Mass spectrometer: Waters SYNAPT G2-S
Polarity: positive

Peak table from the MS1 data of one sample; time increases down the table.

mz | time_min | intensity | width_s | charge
182.963 | 3.51 | 3.9e2 | 25 | -
271.152 | 3.51 | 3.8e2 | 21 | -
331.886 | 3.51 | 3.8e2 | 36 | -
291.856 | 3.51 | 3.0e2 | 23 | -
108.962 | 3.51 | 2.9e2 | 99 | -
273.890 | 3.51 | 2.5e2 | 51 | -
243.887 | 3.51 | 2.4e2 | 23 | -
210.929 | 3.51 | 2.2e2 | 76 | -
216.931 | 3.51 | 2.1e2 | 48 | -
348.888 | 3.51 | 1.8e2 | 40 | -
130.066 | 3.57 | 6.4e2 | 25 | -
780.789 | 3.57 | 4.6e2 | 13 | -
226.953 | 3.57 | 3.2e2 | 41 | -
185.885 | 3.57 | 2.5e2 | 16 | -
227.939 | 3.57 | 1.9e2 | 51 | -
112.977 | 3.57 | 1.2e2 | 44 | -
282.221 | 3.64 | 3.2e2 | 43 | -
339.835 | 3.64 | 2.1e2 | 36 | -
190.954 | 3.64 | 2.0e2 | 76 | -
297.872 | 3.64 | 2.0e2 | 28 | -
199.944 | 3.64 | 1.4e2 | 31 | -
267.138 | 3.64 | 1.2e2 | 48 | -
170.097 | 3.70 | 1.1e3 | 249 | -
309.168 | 3.70 | 3.7e2 | 48 | -
308.868 | 3.70 | 2.9e2 | 84 | -
367.827 | 3.70 | 2.7e2 | 80 | -
127.974 | 3.70 | 2.4e2 | 36 | -
110.976 | 3.70 | 1.3e2 | 23 | -
198.931 | 3.70 | 1.2e2 | 33 | -
196.913 | 3.78 | 8.1e2 | 120 | -
213.159 | 3.78 | 3.5e2 | 15 | -
385.837 | 3.78 | 3.4e2 | 56 | -
156.966 | 3.78 | 2.6e2 | 43 | -
317.190 | 3.78 | 2.2e2 | 48 | -
181.933 | 3.84 | 1.7e3 | 249 | -
138.990 | 3.84 | 7.8e2 | 132 | -
223.095 | 3.84 | 7.7e2 | 36 | -
102.013 | 3.84 | 6.5e2 | 155 | -
166.959 | 3.84 | 4.1e2 | 156 | -
317.195 | 3.84 | 3.7e2 | 48 | -
185.927 | 3.84 | 3.2e2 | 84 | -
149.024 | 3.84 | 2.8e2 | 56 | -
225.911 | 3.84 | 2.4e2 | 184 | -
128.972 | 3.84 | 2.3e2 | 120 | -
105.954 | 3.84 | 1.7e2 | 44 | -
250.900 | 3.90 | 2.5e3 | 280 | 1
435.253 | 3.90 | 6.5e2 | 20 | -
266.915 | 3.90 | 5.7e2 | 104 | -
279.866 | 3.90 | 5.7e2 | 84 | -
192.921 | 3.90 | 2.9e2 | 87 | -
174.128 | 3.90 | 2.9e2 | 23 | -
115.979 | 3.90 | 2.6e2 | 25 | -
207.986 | 3.90 | 2.4e2 | 127 | -
234.946 | 3.90 | 2.1e2 | 20 | -
230.892 | 3.90 | 2.1e2 | 87 | -
121.959 | 3.90 | 1.7e2 | 64 | -
201.073 | 3.90 | 1.5e2 | 20 | -
133.912 | 3.97 | 4.4e2 | 92 | -
755.368 | 3.97 | 4.2e2 | 20 | 2
435.259 | 3.97 | 3.3e2 | 33 | -
381.081 | 3.97 | 2.9e2 | 20 | -
285.884 | 3.97 | 2.6e2 | 33 | -
216.936 | 3.97 | 2.5e2 | 35 | -
115.940 | 3.97 | 2.4e2 | 64 | -
158.118 | 3.97 | 2.4e2 | 25 | -
139.963 | 3.97 | 1.8e2 | 36 | -
257.136 | 4.03 | 6.4e2 | 28 | -
188.019 | 4.03 | 5.1e2 | 16 | -
201.888 | 4.03 | 4.5e2 | 143 | -
263.903 | 4.03 | 2.9e2 | 52 | -
389.813 | 4.03 | 2.6e2 | 21 | -
288.863 | 4.03 | 2.3e2 | 48 | -
226.159 | 4.03 | 2.2e2 | 51 | -
217.891 | 4.03 | 1.8e2 | 31 | -
407.824 | 4.03 | 1.8e2 | 52 | -
411.755 | 4.03 | 1.7e2 | 80 | -
152.980 | 4.03 | 1.6e2 | 36 | -
262.048 | 4.03 | 1.6e2 | 28 | -
425.833 | 4.03 | 1.3e2 | 23 | -
112.956 | 4.11 | 2.3e3 | 249 | -
222.960 | 4.11 | 6.1e2 | 207 | -
287.921 | 4.11 | 3.1e2 | 120 | -
265.142 | 4.11 | 2.9e2 | 91 | -
159.960 | 4.11 | 2.8e2 | 68 | -
234.941 | 4.11 | 2.5e2 | 76 | -
189.945 | 4.11 | 2.2e2 | 64 | -
261.130 | 4.11 | 2.1e2 | 52 | -
339.831 | 4.11 | 1.6e2 | 51 | -
169.914 | 4.11 | 1.2e2 | 40 | -
219.939 | 4.11 | 1.0e2 | 31 | -
223.907 | 4.17 | 7.4e2 | 171 | -
165.922 | 4.17 | 3.0e2 | 61 | -
140.962 | 4.17 | 3.0e2 | 87 | -
275.888 | 4.17 | 3.0e2 | 48 | -
357.836 | 4.17 | 2.2e2 | 64 | -
133.065 | 4.17 | 2.2e2 | 44 | -
221.163 | 4.17 | 2.1e2 | 43 | -
241.069 | 4.25 | 2.1e3 | 16 | -
117.935 | 4.25 | 1.6e3 | 240 | -
286.921 | 4.25 | 1.4e3 | 239 | -
